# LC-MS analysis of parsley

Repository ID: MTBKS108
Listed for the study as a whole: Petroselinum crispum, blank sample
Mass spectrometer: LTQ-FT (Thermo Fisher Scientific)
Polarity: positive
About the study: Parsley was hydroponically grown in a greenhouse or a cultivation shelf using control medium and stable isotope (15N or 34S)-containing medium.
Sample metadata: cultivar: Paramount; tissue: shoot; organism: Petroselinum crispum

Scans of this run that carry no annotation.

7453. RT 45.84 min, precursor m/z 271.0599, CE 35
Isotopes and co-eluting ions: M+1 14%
[145.0359,30], [153.0240,100], [203.0963,24], [211.0872,32], [225.0788,37], [229.1088,51], [239.1379,20], [243.1505,45], [253.0761,37], [256.2031,15]

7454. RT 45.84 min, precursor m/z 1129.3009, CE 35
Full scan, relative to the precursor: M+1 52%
[709.3336,16], [774.5199,18], [954.7412,19], [956.1519,14], [969.3489,20], [1031.3779,25], [1045.3267,23], [1055.7010,97], [1058.3818,24], [1112.7239,100]

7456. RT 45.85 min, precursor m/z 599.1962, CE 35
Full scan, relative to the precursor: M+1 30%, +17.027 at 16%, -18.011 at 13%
[272.2451,21], [351.0839,22], [471.3587,40], [527.2654,32], [554.3184,18], [564.4376,14], [571.3195,20], [572.5430,27], [581.3660,100], [582.3267,83]

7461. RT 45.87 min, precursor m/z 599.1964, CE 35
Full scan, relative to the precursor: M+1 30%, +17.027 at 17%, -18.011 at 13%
[283.1423,20], [302.1739,21], [352.2012,22], [453.2978,24], [470.8515,46], [471.5330,37], [527.6282,20], [555.5827,22], [581.3765,99], [582.4213,100]

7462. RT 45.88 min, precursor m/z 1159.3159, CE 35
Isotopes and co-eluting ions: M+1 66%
[752.4293,26], [908.3167,37], [978.3003,21], [996.5670,24], [1008.4302,23], [1108.7882,31], [1111.0684,46], [1114.1887,24], [1140.2841,32], [1141.7728,100]

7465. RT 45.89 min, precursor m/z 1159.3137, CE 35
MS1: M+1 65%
[617.4474,27], [834.6770,44], [851.2798,43], [923.2446,46], [1059.5945,25], [1064.9241,27], [1090.4497,64], [1093.4175,72], [1106.1582,100], [1142.7102,81]

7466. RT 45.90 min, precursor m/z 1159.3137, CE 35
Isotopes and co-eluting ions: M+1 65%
[749.6169,33], [778.4241,53], [966.9077,44], [978.5225,100], [989.4980,54], [1053.8567,46], [1093.0525,47], [1126.7000,97], [1133.2869,56], [1140.1917,71]

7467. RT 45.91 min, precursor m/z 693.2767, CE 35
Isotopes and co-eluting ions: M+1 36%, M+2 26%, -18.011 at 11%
[271.1773,10], [343.1833,100], [433.1766,4], [510.3549,39], [642.8491,5], [649.0189,5], [657.5463,5], [674.6491,10], [675.4125,94], [684.0131,4]

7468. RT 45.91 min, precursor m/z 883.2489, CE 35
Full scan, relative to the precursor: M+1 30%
[302.0031,6], [317.1138,100], [359.1781,13], [425.2105,7], [547.1004,12], [565.2488,13], [635.1505,70], [847.2026,4], [864.2355,4], [865.1309,8]

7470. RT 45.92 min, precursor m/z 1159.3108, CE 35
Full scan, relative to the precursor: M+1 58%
[702.4338,26], [827.6758,20], [853.3430,15], [1024.5444,32], [1028.5212,28], [1048.8320,15], [1072.4449,14], [1128.0068,16], [1142.4644,14], [1147.4103,100]

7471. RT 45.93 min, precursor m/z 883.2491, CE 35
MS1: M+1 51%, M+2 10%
[317.0719,100], [359.0039,13], [425.1509,7], [547.1423,16], [565.1275,19], [617.0239,4], [635.1207,82], [847.3532,5], [864.6747,10], [865.3621,5]

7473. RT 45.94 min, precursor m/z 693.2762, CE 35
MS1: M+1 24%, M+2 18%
[271.1844,10], [319.1136,10], [337.2584,19], [343.3014,100], [510.3429,25], [514.9250,13], [643.4045,10], [661.4797,16], [674.2379,10], [675.3087,81]

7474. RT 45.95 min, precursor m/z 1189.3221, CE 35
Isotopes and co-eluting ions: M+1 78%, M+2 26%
[790.3699,23], [839.5690,15], [874.6115,16], [891.6737,49], [1026.7817,35], [1027.6632,23], [1059.3646,22], [1063.2549,18], [1073.1604,100], [1170.5342,47]

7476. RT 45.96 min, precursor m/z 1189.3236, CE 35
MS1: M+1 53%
[549.8333,44], [790.9447,32], [799.6069,90], [997.3076,51], [1026.8683,91], [1037.2151,37], [1103.6228,52], [1152.4813,69], [1170.2527,100], [1171.9084,92]

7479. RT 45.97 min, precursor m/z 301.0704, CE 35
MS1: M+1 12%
[286.0770,100], [287.1388,13]

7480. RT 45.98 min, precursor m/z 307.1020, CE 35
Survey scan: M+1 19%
[108.9777,2], [127.0025,8], [144.9505,8], [162.9068,15], [186.9167,5], [205.0207,33], [265.9784,1], [271.1566,7], [279.1729,2], [288.9877,100]

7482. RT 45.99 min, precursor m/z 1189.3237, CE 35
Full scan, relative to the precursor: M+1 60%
[704.1713,100], [746.2418,57], [810.1936,45], [881.3909,46], [1010.7058,39], [1042.5669,47], [1061.7051,56], [1139.3628,34], [1144.2743,59], [1161.8994,72]

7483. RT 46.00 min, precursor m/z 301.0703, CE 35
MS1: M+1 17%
[286.0993,100], [287.0989,14]

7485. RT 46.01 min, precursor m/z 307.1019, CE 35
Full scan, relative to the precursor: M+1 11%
[109.0505,2], [126.9720,7], [144.9173,8], [162.9898,12], [187.0951,4], [205.0367,33], [271.0095,10], [279.1289,2], [289.0560,100], [292.2562,4]

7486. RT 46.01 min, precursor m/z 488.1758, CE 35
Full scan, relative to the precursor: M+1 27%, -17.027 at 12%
[210.9992,10], [212.1037,10], [307.1277,8], [339.0775,63], [340.1485,72], [358.3384,14], [359.1983,100], [413.3289,9], [460.2026,10], [470.2210,28]

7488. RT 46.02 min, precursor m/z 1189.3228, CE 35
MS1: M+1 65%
[375.3715,49], [664.2263,34], [694.3208,31], [814.4643,91], [823.4579,33], [895.5566,29], [959.5968,100], [1110.5537,47], [1145.6270,31], [1173.1130,58]

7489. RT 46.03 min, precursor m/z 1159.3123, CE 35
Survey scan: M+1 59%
[764.6184,27], [853.6987,29], [857.1602,29], [907.4520,34], [997.3760,34], [1031.1373,42], [1071.8871,31], [1095.7174,29], [1128.3982,56], [1142.2644,100]

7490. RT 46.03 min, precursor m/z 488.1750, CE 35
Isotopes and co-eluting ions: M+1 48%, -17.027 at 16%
[210.9790,11], [212.0786,5], [339.0904,43], [340.0424,46], [341.2268,9], [358.1863,7], [359.1068,100], [456.1054,4], [469.2548,8], [470.3525,14]

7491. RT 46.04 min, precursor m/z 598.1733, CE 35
[286.1436,3], [301.1653,77], [302.1354,100], [303.1764,83], [304.0931,41], [436.2010,3], [463.1570,12], [464.2216,19], [465.1442,53], [466.1056,33]

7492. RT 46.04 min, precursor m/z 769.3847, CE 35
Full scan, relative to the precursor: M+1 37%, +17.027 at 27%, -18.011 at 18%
[258.0735,31], [271.1232,100], [301.1786,90], [475.4527,23], [519.2083,56], [593.2976,45], [619.3765,25], [637.1887,30], [725.3523,74], [751.4811,38]

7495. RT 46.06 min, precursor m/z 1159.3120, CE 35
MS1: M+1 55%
[485.4352,32], [684.6688,29], [951.3292,51], [1011.4424,46], [1012.5391,43], [1090.8103,100], [1101.7725,31], [1137.5997,29], [1143.8330,28], [1144.5146,57]

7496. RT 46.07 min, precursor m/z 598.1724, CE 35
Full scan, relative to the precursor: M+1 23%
[301.0827,92], [302.1418,100], [303.1526,99], [304.2042,33], [434.2280,4], [435.1821,7], [463.1373,13], [464.1798,24], [465.2291,61], [466.2314,25]

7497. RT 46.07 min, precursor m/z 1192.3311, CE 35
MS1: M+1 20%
[913.4193,21], [939.1744,32], [945.5348,37], [1036.7603,57], [1097.0824,100], [1118.9717,84], [1130.6675,44], [1152.3234,62], [1164.1653,97], [1173.6041,29]

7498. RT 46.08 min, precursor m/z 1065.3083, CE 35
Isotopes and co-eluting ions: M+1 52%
[415.3539,19], [580.7444,36], [754.7152,16], [798.9009,40], [894.0746,59], [933.3094,43], [935.6202,19], [967.4536,18], [990.9137,100], [1046.6460,16]

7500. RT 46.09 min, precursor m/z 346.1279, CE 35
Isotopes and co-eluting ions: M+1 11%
[127.0385,4], [144.0401,1], [203.0753,9], [242.2051,1], [268.2312,4], [269.1118,57], [286.1082,100], [287.1152,15], [329.1726,61]

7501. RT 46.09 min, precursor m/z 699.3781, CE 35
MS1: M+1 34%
[317.3196,22], [321.3405,23], [523.2385,44], [567.1500,22], [574.3699,22], [612.8603,33], [655.4030,53], [663.4546,25], [669.2896,25], [681.3539,100]

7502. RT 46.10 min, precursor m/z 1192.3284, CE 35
[721.6655,60], [784.2880,79], [1004.2178,47], [1051.2422,94], [1086.0503,55], [1103.8754,100], [1118.9788,97], [1135.9080,83], [1171.8003,88], [1172.8284,77]

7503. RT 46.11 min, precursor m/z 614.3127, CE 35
[270.2471,36], [273.0276,41], [301.0203,42], [432.3458,42], [450.2348,100], [451.0200,29], [569.4331,28], [578.4617,29], [595.2960,92], [596.3935,86]

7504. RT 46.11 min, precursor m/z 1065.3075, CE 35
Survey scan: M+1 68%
[643.2447,37], [644.2609,32], [776.4925,14], [817.9812,100], [830.2979,23], [889.2428,21], [1034.4855,16], [1045.5645,15], [1046.4852,14], [1047.6335,17]

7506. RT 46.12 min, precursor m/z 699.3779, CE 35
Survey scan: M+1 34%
[523.3630,24], [544.8561,21], [603.5020,31], [615.3605,24], [654.4921,23], [655.3074,43], [666.9960,29], [680.5644,21], [681.3295,100], [682.8474,24]

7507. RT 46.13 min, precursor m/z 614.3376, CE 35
[226.1297,24], [419.1644,19], [432.1992,44], [433.8334,28], [450.3450,100], [452.4064,19], [570.3997,19], [589.4844,21], [595.3369,76], [596.4425,81]

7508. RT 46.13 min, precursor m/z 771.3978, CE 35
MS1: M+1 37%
[271.0790,88], [301.1841,27], [386.9718,20], [520.1868,23], [609.1016,35], [639.0545,27], [679.9477,20], [717.4388,28], [727.3316,24], [753.2996,100]

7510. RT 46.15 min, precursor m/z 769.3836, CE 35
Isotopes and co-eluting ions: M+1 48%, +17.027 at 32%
[271.1548,95], [301.1026,22], [433.0107,14], [519.2685,100], [637.2445,18], [647.4188,24], [725.2829,30], [733.2998,23], [750.0843,25], [751.2595,50]

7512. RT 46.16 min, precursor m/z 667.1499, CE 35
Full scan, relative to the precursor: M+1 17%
[287.1442,100], [449.1219,1], [491.2855,3], [535.1924,71], [616.1976,2], [630.4500,2], [634.1688,2], [635.4243,2], [648.2451,9], [649.3271,4]

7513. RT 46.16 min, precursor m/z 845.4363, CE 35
[388.2038,16], [428.7010,16], [629.6323,32], [683.5111,29], [716.3817,22], [762.3984,25], [799.4886,15], [802.0588,22], [812.5718,100], [827.2734,23]

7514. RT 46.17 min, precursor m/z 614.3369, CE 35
[315.0226,24], [432.2689,57], [434.2817,32], [450.2952,91], [467.3832,27], [570.5450,25], [586.3733,27], [595.3102,66], [596.2811,100], [597.4761,23]

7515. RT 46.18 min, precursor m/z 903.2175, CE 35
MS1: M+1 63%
[317.0436,38], [359.2928,21], [564.7513,27], [565.3716,20], [589.4338,22], [637.2269,19], [655.2542,26], [866.2611,77], [884.3922,100], [885.1635,35]

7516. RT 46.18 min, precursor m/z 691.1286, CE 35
[270.2842,100], [301.1355,27], [420.3900,64], [511.5075,29], [529.4072,28], [541.2676,26], [543.4370,65], [558.2974,84], [672.2393,100], [673.3842,63]

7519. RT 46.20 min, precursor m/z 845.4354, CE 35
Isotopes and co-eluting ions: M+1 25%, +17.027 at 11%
[662.4820,33], [676.3693,50], [684.7079,44], [716.3063,32], [801.3632,100], [802.2702,40], [815.6793,58], [816.9968,30], [827.4251,84], [830.1981,44]

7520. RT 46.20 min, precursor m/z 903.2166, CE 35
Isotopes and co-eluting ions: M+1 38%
[317.1429,64], [359.1302,32], [565.1439,78], [607.1550,25], [655.0755,34], [704.2101,28], [866.2972,88], [867.2639,28], [884.1569,100], [885.2559,69]

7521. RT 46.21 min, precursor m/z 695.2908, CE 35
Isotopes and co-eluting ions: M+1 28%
[271.1537,18], [480.4527,36], [519.4174,50], [533.2934,100], [538.3914,19], [619.0652,24], [659.3112,29], [663.0598,18], [676.3879,29], [677.3604,49]

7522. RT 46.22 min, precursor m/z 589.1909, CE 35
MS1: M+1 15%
[291.1997,45], [323.0518,100], [348.1144,6], [413.2985,9], [426.4376,7], [552.5009,8], [559.2097,16], [570.3227,29], [571.4364,47], [579.8650,7]

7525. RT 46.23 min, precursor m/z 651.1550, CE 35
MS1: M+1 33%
[271.0989,100], [403.0448,2], [433.1719,6], [475.4002,3], [519.1749,60], [565.1260,6], [602.3748,2], [606.3958,2], [632.2350,7], [633.3408,10]

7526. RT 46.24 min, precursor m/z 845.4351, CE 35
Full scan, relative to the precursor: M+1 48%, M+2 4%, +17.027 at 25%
[659.0547,42], [672.6840,35], [755.8060,49], [789.3292,30], [802.3976,63], [803.2413,45], [812.6523,33], [827.7412,100], [828.8096,30], [833.6567,27]

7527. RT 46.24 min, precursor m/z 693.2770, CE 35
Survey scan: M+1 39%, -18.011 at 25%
[271.1069,47], [367.2917,25], [480.4382,89], [481.2135,16], [519.3254,65], [533.3264,100], [618.8193,30], [659.3672,28], [676.3640,43], [677.3810,54]

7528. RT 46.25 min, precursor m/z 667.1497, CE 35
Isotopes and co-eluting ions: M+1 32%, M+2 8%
[287.0859,100], [288.1433,27], [449.2277,2], [491.1143,2], [535.1509,76], [536.1191,31], [581.2275,2], [631.3222,1], [635.3354,2], [649.2579,3]

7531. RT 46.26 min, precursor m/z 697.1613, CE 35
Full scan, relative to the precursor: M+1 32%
[302.0902,6], [317.2086,100], [479.1416,5], [521.2568,3], [547.0869,2], [565.2052,34], [611.2199,10], [653.1456,3], [678.4201,2], [679.3201,2]

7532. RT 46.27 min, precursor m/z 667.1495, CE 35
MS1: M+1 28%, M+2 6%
[287.0596,100], [288.0861,36], [449.2156,2], [491.1745,1], [535.1224,76], [536.2090,37], [631.4096,1], [635.4489,2], [649.3553,3], [650.4091,1]

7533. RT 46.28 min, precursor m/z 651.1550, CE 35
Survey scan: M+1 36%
[271.0523,100], [403.2213,3], [433.1568,6], [475.3091,4], [519.2249,67], [565.1977,7], [602.3779,2], [614.1494,3], [632.2975,8], [633.3312,10]

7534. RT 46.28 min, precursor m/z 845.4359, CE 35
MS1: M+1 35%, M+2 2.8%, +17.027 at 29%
[562.9852,41], [598.5029,62], [713.2076,71], [746.5770,37], [762.0299,39], [778.9615,53], [790.0647,37], [802.6254,38], [803.6152,48], [828.3777,100]

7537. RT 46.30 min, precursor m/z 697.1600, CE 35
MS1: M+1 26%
[302.0859,7], [317.1147,100], [479.1454,6], [521.2850,4], [547.2487,1], [565.1530,39], [611.1919,11], [653.2227,3], [678.3121,2], [679.2252,3]

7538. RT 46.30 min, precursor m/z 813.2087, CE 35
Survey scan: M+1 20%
[271.1776,43], [519.2125,93], [637.3835,51], [650.6729,26], [651.3297,34], [663.3614,32], [681.1206,100], [746.9334,32], [794.2861,27], [795.3242,81]

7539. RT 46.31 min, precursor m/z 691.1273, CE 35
[270.2317,100], [420.2277,66], [529.3539,40], [540.2815,56], [543.4404,48], [558.3263,59], [647.3829,27], [650.3095,26], [672.4039,87], [673.3812,98]

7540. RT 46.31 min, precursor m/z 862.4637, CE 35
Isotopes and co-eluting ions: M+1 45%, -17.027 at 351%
[386.1469,20], [439.1036,22], [596.6342,20], [685.6237,21], [693.9069,25], [700.0099,44], [776.5881,31], [826.5399,20], [840.1617,24], [844.3368,100]

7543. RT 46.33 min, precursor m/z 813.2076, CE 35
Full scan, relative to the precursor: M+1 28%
[271.1331,29], [301.0699,28], [519.2816,45], [549.2119,47], [637.5615,25], [651.2018,29], [681.2064,100], [723.4724,25], [794.6401,96], [795.4229,32]

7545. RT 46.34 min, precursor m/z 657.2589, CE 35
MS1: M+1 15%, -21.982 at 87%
[480.3898,11], [481.5117,15], [487.4206,12], [500.2120,15], [525.2294,13], [613.3713,17], [625.2236,17], [638.8934,100], [639.7112,37], [648.5220,13]

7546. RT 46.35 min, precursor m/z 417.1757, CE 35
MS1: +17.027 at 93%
[151.1107,18], [169.0159,99], [209.0620,14], [231.0589,23], [371.0157,12], [373.2109,34], [380.9603,50], [384.9458,9], [399.2169,100], [408.1442,11]

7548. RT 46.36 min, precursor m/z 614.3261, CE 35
[252.1726,11], [270.2719,12], [432.1862,34], [450.3488,100], [452.3212,6], [471.1547,7], [546.0426,6], [570.4410,18], [595.7258,16], [596.5298,11]

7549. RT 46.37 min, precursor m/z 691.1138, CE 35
[270.2331,100], [271.2013,20], [288.2723,28], [301.2509,12], [420.3574,49], [540.3852,12], [558.2959,20], [564.4385,13], [672.3045,33], [673.4052,23]

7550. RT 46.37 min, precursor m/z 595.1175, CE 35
[286.2041,2], [301.0959,100], [433.1282,3], [463.1957,35]

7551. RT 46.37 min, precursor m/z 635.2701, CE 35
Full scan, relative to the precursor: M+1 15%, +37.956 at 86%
[470.2466,4], [478.2177,22], [589.2794,7], [591.3679,4], [598.3753,3], [599.3209,13], [601.3192,4], [603.4078,6], [616.2503,17], [617.4374,100]

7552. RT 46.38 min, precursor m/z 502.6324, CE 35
[191.1465,24], [207.9785,19], [339.9864,18], [345.1999,18], [416.2875,27], [458.4527,25], [461.5597,30], [484.3214,100], [485.2279,17], [493.3628,25]

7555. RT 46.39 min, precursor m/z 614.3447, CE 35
[252.1503,13], [270.1216,9], [432.3000,28], [450.3041,100], [452.3777,24], [471.0543,8], [528.3034,7], [570.2516,20], [595.1725,7], [596.4095,19]

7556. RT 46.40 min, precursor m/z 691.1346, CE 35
[270.2878,100], [271.2253,35], [384.2984,33], [420.3060,58], [540.4242,56], [641.5017,27], [659.5286,31], [672.4013,49], [673.5754,41], [685.2162,32]

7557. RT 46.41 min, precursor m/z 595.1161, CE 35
[286.1580,2], [301.1246,100], [433.2565,2], [463.0816,35]

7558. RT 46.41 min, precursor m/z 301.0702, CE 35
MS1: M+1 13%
[286.1199,100], [287.1131,26], [288.1034,3]

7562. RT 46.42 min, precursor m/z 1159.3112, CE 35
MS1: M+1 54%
[684.7104,29], [706.3317,31], [737.1844,50], [815.1500,34], [917.7159,36], [996.5342,35], [1026.8903,100], [1062.1321,67], [1132.9916,36], [1140.7819,64]

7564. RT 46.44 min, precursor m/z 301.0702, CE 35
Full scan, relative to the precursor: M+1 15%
[286.0711,100], [287.0877,31], [288.2126,4]

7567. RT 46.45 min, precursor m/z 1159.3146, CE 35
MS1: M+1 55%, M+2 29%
[563.0311,79], [638.3057,30], [663.9399,51], [931.3939,34], [983.5789,30], [1054.5410,28], [1109.4637,30], [1127.3839,100], [1140.0012,28], [1144.9807,51]

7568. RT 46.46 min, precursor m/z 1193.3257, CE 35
[877.2817,18], [893.9260,34], [976.8721,25], [1052.9130,100], [1072.8179,20], [1110.9464,20], [1113.8467,43], [1165.7188,20], [1167.0073,30], [1174.3975,22]

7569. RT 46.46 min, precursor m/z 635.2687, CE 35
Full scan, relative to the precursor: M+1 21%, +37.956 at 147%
[470.3479,33], [473.0887,46], [478.2890,58], [585.1574,35], [589.3682,47], [598.1891,54], [607.5195,45], [616.3152,79], [617.3284,100], [626.1392,34]

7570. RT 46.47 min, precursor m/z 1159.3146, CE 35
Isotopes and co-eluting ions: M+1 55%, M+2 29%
[497.3615,24], [822.6519,25], [885.5992,42], [946.7994,100], [995.2278,73], [1050.6993,21], [1070.5496,31], [1130.7379,98], [1142.6464,44], [1146.8859,46]

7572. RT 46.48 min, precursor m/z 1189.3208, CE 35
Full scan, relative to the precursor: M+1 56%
[784.9250,25], [908.4056,23], [988.0737,81], [1088.4407,100], [1089.1133,36], [1090.0649,32], [1137.8573,63], [1160.6655,80], [1169.7089,33], [1171.7424,20]

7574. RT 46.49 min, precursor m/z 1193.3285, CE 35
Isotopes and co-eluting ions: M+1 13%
[725.5491,15], [736.4924,25], [740.6191,21], [1055.2372,67], [1121.9709,37], [1131.5062,15], [1148.8470,100], [1169.7256,20], [1174.8284,19], [1175.8173,27]

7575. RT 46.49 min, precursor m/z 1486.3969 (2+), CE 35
[1203.4546,60], [1291.7844,97], [1442.9923,36], [1454.7097,20], [1804.4221,100], [1859.5603,15]

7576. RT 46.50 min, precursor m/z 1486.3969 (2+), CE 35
[1043.0269,17], [1454.5695,37], [1784.8868,54], [1785.5447,100]

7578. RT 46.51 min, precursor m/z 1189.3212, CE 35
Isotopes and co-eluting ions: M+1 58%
[460.2596,23], [572.1442,28], [677.4260,38], [964.7152,12], [1018.9126,48], [1031.9806,52], [1139.8247,100], [1149.7133,75], [1155.9824,82], [1168.3910,23]

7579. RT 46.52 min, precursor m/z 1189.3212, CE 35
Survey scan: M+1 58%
[750.1169,36], [954.2535,66], [1032.2847,67], [1088.9375,49], [1113.8955,80], [1119.5054,58], [1157.3101,100], [1158.9553,55], [1160.5322,73], [1168.9340,37]

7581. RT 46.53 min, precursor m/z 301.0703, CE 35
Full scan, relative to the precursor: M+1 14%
[286.0839,100], [287.1611,11]

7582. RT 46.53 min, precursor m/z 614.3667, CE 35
[252.0800,21], [270.1331,8], [432.2946,37], [450.2590,100], [452.2896,21], [468.5093,6], [552.4365,4], [570.3146,8], [596.3073,8], [597.5199,4]

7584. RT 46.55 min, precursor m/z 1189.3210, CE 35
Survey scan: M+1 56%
[882.3118,18], [907.5034,17], [1017.3943,11], [1088.8160,16], [1112.2947,12], [1161.0232,45], [1163.7205,28], [1169.3552,100], [1171.4597,24], [1174.0444,42]

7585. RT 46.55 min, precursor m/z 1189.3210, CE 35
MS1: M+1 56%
[555.2595,29], [595.0406,100], [596.1692,47], [670.2767,41], [684.2834,26], [727.7593,23], [1023.0417,36], [1172.6172,48], [1173.7441,25], [1177.4618,76]

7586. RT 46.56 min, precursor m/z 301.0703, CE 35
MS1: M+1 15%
[286.0727,100], [287.0954,13]

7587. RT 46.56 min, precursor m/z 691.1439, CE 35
[270.1623,100], [271.2379,11], [384.3788,14], [409.2039,11], [420.1537,43], [433.2502,16], [558.3111,18], [575.5562,18], [672.3466,47], [673.2419,11]

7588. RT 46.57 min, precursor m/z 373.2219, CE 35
[106.9685,2], [108.9593,6], [119.0915,9], [135.0845,15], [175.1859,17], [193.1378,23], [211.1545,100], [336.7145,2], [355.2183,18], [356.2626,2]

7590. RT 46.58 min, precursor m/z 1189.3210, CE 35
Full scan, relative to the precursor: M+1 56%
[581.4447,21], [594.7689,28], [595.4099,24], [1089.0178,25], [1124.5852,19], [1161.6420,32], [1163.3374,22], [1167.9395,100], [1169.9656,35], [1175.3418,35]

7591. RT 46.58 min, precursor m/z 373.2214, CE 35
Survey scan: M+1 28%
[119.0534,11], [134.9960,15], [154.1277,2], [175.0861,17], [193.1468,31], [211.1761,100], [313.2959,2], [317.2530,2], [355.0340,17], [358.0732,2]

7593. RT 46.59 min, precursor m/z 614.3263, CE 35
[252.1733,17], [270.2212,11], [288.2332,4], [432.3034,22], [450.3335,100], [452.2128,17], [471.1702,4], [570.4232,5], [578.6918,4], [596.3688,11]

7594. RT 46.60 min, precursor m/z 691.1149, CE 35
[270.1649,100], [288.3423,39], [378.9966,20], [384.2764,29], [403.2737,26], [420.3163,76], [543.5715,25], [558.2994,73], [672.5164,31], [673.4899,26]

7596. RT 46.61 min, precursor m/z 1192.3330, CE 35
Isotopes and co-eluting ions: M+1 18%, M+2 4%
[595.1855,23], [835.6741,16], [897.4955,48], [1029.4199,20], [1060.4955,17], [1067.0890,52], [1127.1409,100], [1139.9922,29], [1174.0760,15], [1178.4839,22]

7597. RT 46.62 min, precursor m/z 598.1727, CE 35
[301.1543,91], [302.2011,94], [303.1053,100], [304.1412,19], [435.2275,6], [436.2004,4], [463.2107,17], [464.1489,29], [465.1251,69], [466.0890,25]

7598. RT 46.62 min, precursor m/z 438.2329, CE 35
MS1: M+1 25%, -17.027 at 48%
[151.0940,6], [223.1164,11], [241.0674,50], [259.2126,22], [288.8677,26], [294.9630,100], [299.0804,21], [395.2018,9], [420.2316,73], [420.9576,20]

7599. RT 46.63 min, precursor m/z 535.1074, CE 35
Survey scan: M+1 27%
[287.0737,100], [449.0637,24], [491.3388,3], [516.5468,1], [517.2820,2]

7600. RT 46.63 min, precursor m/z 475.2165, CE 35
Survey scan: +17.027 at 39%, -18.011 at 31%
[209.1381,24], [227.0280,81], [307.0150,32], [313.3368,18], [325.1004,24], [343.1115,100], [431.0679,25], [439.2530,30], [444.5126,24], [457.3430,69]

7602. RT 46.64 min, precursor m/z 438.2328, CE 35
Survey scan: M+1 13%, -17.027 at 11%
[205.1475,8], [223.1229,9], [241.1451,50], [257.9358,8], [258.8233,58], [289.1240,20], [294.9223,100], [299.1540,13], [420.3172,67], [420.9776,12]

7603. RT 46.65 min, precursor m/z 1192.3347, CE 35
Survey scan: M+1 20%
[515.2271,59], [917.6932,40], [1052.9247,39], [1059.4570,38], [1114.7128,65], [1144.6887,83], [1148.8887,69], [1154.7834,77], [1168.3718,100], [1174.3477,67]

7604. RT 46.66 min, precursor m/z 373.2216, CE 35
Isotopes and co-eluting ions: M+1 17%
[118.9681,9], [136.0324,13], [175.0981,17], [176.2223,24], [189.1194,11], [193.1371,12], [194.0768,23], [211.0786,54], [212.0861,100], [356.2224,17]

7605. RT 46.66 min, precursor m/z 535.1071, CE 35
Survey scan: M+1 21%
[287.1075,100], [449.0954,20], [491.2304,4], [517.0012,4]

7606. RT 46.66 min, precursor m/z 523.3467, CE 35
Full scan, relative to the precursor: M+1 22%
[347.1841,20], [370.1566,25], [386.1948,21], [391.1900,18], [392.2575,16], [463.2096,16], [487.3582,25], [491.3553,19], [505.3107,100], [506.4915,34]

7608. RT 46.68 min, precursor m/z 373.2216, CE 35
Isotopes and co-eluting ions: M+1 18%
[120.0912,9], [134.9452,9], [135.9954,18], [175.2227,12], [176.1785,17], [192.9507,20], [194.0137,45], [211.1840,69], [212.1957,100], [356.3127,13]

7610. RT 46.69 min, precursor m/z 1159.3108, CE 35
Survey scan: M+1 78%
[508.2853,14], [547.2756,26], [630.5554,17], [661.0918,18], [717.5255,41], [745.5037,24], [1080.0671,100], [1112.8801,40], [1116.3762,15], [1141.4801,39]

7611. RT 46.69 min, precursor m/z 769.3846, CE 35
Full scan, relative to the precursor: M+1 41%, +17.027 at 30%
[301.2539,42], [388.2327,43], [389.3706,36], [521.5592,77], [607.1626,57], [708.5809,52], [724.7907,38], [725.4216,100], [750.5220,41], [751.6031,79]

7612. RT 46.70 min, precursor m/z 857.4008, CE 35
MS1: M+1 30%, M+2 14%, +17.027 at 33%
[519.1705,55], [581.5450,47], [659.7607,82], [675.3083,76], [694.4590,69], [695.5941,61], [801.6275,59], [811.4807,54], [824.5891,50], [838.8172,100]

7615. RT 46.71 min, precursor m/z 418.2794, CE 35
[175.1447,1], [193.1776,2], [211.1463,28], [298.2408,2], [355.2887,2], [372.9696,100], [373.8795,2], [398.3327,1], [400.2170,5], [404.0134,2]

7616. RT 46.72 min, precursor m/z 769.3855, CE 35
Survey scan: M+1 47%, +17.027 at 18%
[271.2044,40], [301.1824,40], [519.0969,31], [521.1826,72], [607.0770,61], [637.1882,42], [647.5811,46], [725.1357,56], [739.5361,36], [751.5056,100]

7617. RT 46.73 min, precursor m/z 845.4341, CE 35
[287.1577,28], [522.4432,19], [592.2972,31], [684.4357,22], [695.1312,34], [744.7509,52], [759.2855,22], [764.1004,40], [801.2109,24], [827.3577,100]

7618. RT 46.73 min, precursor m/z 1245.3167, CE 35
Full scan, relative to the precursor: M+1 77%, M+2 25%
[759.4753,23], [855.7084,47], [929.4440,79], [1025.4042,44], [1052.4327,47], [1068.2751,21], [1083.7131,54], [1136.2308,100], [1182.6565,51], [1226.5248,39]

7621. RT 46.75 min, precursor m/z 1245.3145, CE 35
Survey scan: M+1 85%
[451.5306,39], [587.3163,100], [655.0726,27], [781.4255,43], [860.1537,22], [1073.4401,89], [1159.4170,20], [1212.6301,25]

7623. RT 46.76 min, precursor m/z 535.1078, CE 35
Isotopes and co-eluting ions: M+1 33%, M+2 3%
[287.0818,100], [288.0800,30], [449.1232,24], [450.2221,9], [491.1868,4], [492.1658,2], [517.0895,3], [518.1329,1]

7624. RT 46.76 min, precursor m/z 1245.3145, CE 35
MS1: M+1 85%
[480.3298,29], [866.4911,27], [909.8198,100], [939.7266,59], [965.1353,44], [967.6337,36], [1119.6665,59], [1143.3882,72], [1195.6919,80], [1208.7177,36]

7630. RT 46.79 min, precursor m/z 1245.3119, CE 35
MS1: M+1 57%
[569.6091,16], [658.2588,9], [873.4440,43], [885.8794,7], [932.5581,18], [1071.7987,16], [1130.5322,18], [1223.3104,100], [1227.8621,13], [1228.6290,17]

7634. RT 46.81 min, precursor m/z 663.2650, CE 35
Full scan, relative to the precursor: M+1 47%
[417.2277,27], [463.4154,18], [487.5081,26], [506.4051,26], [519.3790,14], [601.1578,19], [619.3243,29], [631.1826,32], [644.4302,52], [645.3734,100]

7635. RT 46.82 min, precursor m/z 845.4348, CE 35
[597.3437,42], [669.4667,86], [684.6033,54], [744.7605,94], [754.2828,31], [783.9557,44], [801.1551,93], [819.7247,42], [827.5271,100], [832.9569,53]
